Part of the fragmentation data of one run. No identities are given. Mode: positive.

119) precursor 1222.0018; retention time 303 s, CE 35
mz,intensity
554.5824,3
777.9517,6
857.8704,4
865.9645,6
866.9158,4
877.9708,23
879.1163,5
889.9528,12
891.0341,5
957.9780,3
977.8866,24
978.8591,7
980.0028,3
989.9662,46
991.2283,9
1069.9435,4
1089.9299,100
1091.0242,17
1108.4069,3

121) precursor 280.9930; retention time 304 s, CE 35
mz,intensity
239.8480,100
257.5236,8

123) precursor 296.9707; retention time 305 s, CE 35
mz,intensity
183.0919,4
251.1355,5
255.0846,45
255.7709,100
256.9825,3

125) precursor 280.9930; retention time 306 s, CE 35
mz,intensity
239.8376,100
257.6768,6

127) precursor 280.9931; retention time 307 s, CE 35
mz,intensity
239.7992,100
257.4794,9

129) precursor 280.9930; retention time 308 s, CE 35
mz,intensity
239.8263,100

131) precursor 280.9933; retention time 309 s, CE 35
mz,intensity
239.8434,100

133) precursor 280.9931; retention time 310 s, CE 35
mz,intensity
239.7770,100
240.8161,2

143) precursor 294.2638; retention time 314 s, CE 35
mz,intensity
173.0172,2
249.0239,100
250.0319,6
273.2264,4
274.1661,4
275.8143,5
280.9365,3

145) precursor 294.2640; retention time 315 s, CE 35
mz,intensity
173.0734,2
249.0561,100
250.0226,5
251.9237,4
273.0852,3
274.1353,4
275.8677,5
280.9399,3

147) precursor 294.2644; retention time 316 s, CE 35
mz,intensity
173.0461,3
249.0274,100
250.0272,6
251.8405,6
269.7332,2
275.9060,4

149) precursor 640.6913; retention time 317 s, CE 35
mz,intensity
538.7036,34
539.9399,22
541.0181,75
542.9554,53
580.1923,22
583.3392,45
590.9221,40
592.8341,49
593.8437,32
594.8283,54
596.0292,23
598.7482,100
599.6831,36
602.1729,21
610.3755,28
611.5558,35
612.8267,50
615.8053,59
616.9040,68
618.1195,68
619.1990,31
620.3557,80
621.1388,33
622.7997,39
627.0746,29
628.0581,31
629.1522,37
630.3552,22

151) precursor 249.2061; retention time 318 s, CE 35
mz,intensity
101.0094,6
114.9690,36
117.1152,11
133.0164,3
172.9881,100
174.2209,5
175.0131,4
202.8360,5
230.1078,2
230.9495,8

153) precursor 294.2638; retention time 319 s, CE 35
mz,intensity
172.9403,3
249.0360,100
250.0551,8
251.8270,12
275.8873,3

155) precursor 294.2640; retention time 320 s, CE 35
mz,intensity
172.9709,2
249.0474,100
250.0903,9
251.8551,11

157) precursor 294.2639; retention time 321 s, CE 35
mz,intensity
173.1897,3
248.9993,100
250.0397,9
251.7920,13

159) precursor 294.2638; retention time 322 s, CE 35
mz,intensity
172.9189,2
249.0353,100
250.0677,8
251.8340,9
269.7214,3

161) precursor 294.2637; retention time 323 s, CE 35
mz,intensity
172.9564,2
249.0479,100
250.1461,9
251.7878,7

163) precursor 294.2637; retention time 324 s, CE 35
mz,intensity
173.0077,2
249.0692,100
250.0874,8
251.7402,7
269.8264,3

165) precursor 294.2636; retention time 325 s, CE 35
mz,intensity
172.9792,2
174.8320,3
196.9956,2
249.0597,100
250.1019,9
251.7935,3

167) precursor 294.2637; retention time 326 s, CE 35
mz,intensity
172.9991,3
175.0322,7
196.8549,4
248.9843,100
249.9881,9

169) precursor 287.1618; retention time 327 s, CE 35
mz,intensity
113.1392,23
123.1315,25
127.0552,16
148.0339,42
214.0309,31
222.9547,59
240.1704,35
241.0534,19
244.8860,100
270.7563,23

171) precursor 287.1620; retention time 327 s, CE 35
mz,intensity
187.0726,48
212.9411,100
215.1397,6
243.1648,10
244.8326,28
268.7698,16

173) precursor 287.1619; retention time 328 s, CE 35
mz,intensity
177.2689,17
212.7691,100
214.8625,35
225.4021,10
244.7814,22

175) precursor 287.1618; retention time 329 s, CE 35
mz,intensity
123.0091,89
199.0389,46
212.8761,100
214.9467,13
217.0375,21
224.8356,8
242.2521,10

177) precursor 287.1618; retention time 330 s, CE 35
mz,intensity
122.9068,40
124.9222,30
212.9659,100
225.1088,7

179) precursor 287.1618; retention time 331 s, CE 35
mz,intensity
122.9209,43
124.8366,17
185.1755,78
241.0148,11
243.1329,29
269.2748,100

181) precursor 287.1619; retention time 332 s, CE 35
mz,intensity
122.9998,100
203.0182,14
213.1235,47
224.0829,9
243.0086,39
269.1188,43

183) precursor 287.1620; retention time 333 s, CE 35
mz,intensity
116.9385,13
122.8484,100
140.9616,5
184.9625,31
202.1735,28
212.9801,41
223.0887,6
268.8127,10

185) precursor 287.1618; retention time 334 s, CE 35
mz,intensity
122.8591,100
185.1331,43
186.1483,17
196.2390,21
202.8785,8
225.7592,18
268.2127,32
269.0427,9
269.9062,19

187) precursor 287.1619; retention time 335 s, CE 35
mz,intensity
122.9420,100
124.9480,10
168.0278,14
186.1967,22
201.9695,14
213.8450,14
214.8135,28
223.9641,69

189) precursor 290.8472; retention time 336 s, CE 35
mz,intensity
122.9106,3
206.7890,100
207.9152,2

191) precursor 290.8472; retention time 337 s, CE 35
mz,intensity
122.9239,3
206.8365,100
207.9302,2

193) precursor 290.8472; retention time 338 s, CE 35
mz,intensity
122.9769,4
206.8390,100
207.9156,2

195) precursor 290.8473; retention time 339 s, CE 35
mz,intensity
122.9497,3
206.8125,100

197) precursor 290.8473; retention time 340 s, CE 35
mz,intensity
122.8356,3
206.8287,100
207.8735,2

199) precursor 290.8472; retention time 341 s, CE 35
mz,intensity
122.8864,100
207.9487,92

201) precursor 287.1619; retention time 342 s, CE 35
mz,intensity
122.8551,100
125.1558,3
157.1197,3
168.1953,4
213.0171,22
223.7862,9
240.2888,4
269.0548,18

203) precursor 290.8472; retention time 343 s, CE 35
mz,intensity
123.0174,3
206.8347,100
207.8562,2

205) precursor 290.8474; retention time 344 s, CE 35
mz,intensity
122.9277,3
206.7987,100

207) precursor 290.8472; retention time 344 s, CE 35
mz,intensity
122.9194,3
206.8768,100

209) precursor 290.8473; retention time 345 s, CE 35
mz,intensity
122.8642,3
206.8444,100

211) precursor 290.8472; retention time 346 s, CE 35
mz,intensity
122.9231,3
206.8506,100
207.9788,2

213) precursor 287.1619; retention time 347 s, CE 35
mz,intensity
116.9052,3
168.1444,6
188.8505,5
200.9139,4
208.9719,5
210.0067,5
211.0733,18
212.8765,100
214.8462,9
249.2860,6
251.0908,86
252.1665,8
268.7898,20

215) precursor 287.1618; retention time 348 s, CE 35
mz,intensity
185.0977,17
199.1131,4
208.9968,10
209.9463,26
211.0046,60
212.0296,18
212.8972,42
214.9214,3
224.8764,2
240.1470,4
241.1316,5
251.0390,100
251.9802,11
270.0788,4

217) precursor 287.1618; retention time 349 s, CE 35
mz,intensity
85.0539,4
105.9963,12
121.9596,2
133.0883,5
155.0713,32
163.1309,3
168.1777,6
174.9217,6
181.9779,3
185.1570,38
188.8385,25
206.8506,13
208.9716,38
210.0287,18
211.0562,100
212.2454,19
213.0949,16
215.1273,4
239.7699,5
247.8847,6
251.1746,36
252.0891,10
255.7269,2
269.7590,21

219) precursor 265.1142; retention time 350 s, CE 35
mz,intensity
132.9866,100

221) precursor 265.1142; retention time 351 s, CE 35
mz,intensity
133.0320,100

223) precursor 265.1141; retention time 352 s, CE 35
mz,intensity
133.0510,100

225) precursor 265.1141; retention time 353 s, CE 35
mz,intensity
133.0290,100

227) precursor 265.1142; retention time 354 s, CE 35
mz,intensity
122.0713,4
133.0384,100

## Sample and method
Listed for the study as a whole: Lotus japonicus, blank sample
Acquired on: LTQ-FT (Thermo Fisher Scientific)
Run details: ecotype: MG-20; tissue: flower; organism: Lotus japonicus
Dataset: Lotus japonicus flower metabolite analysis
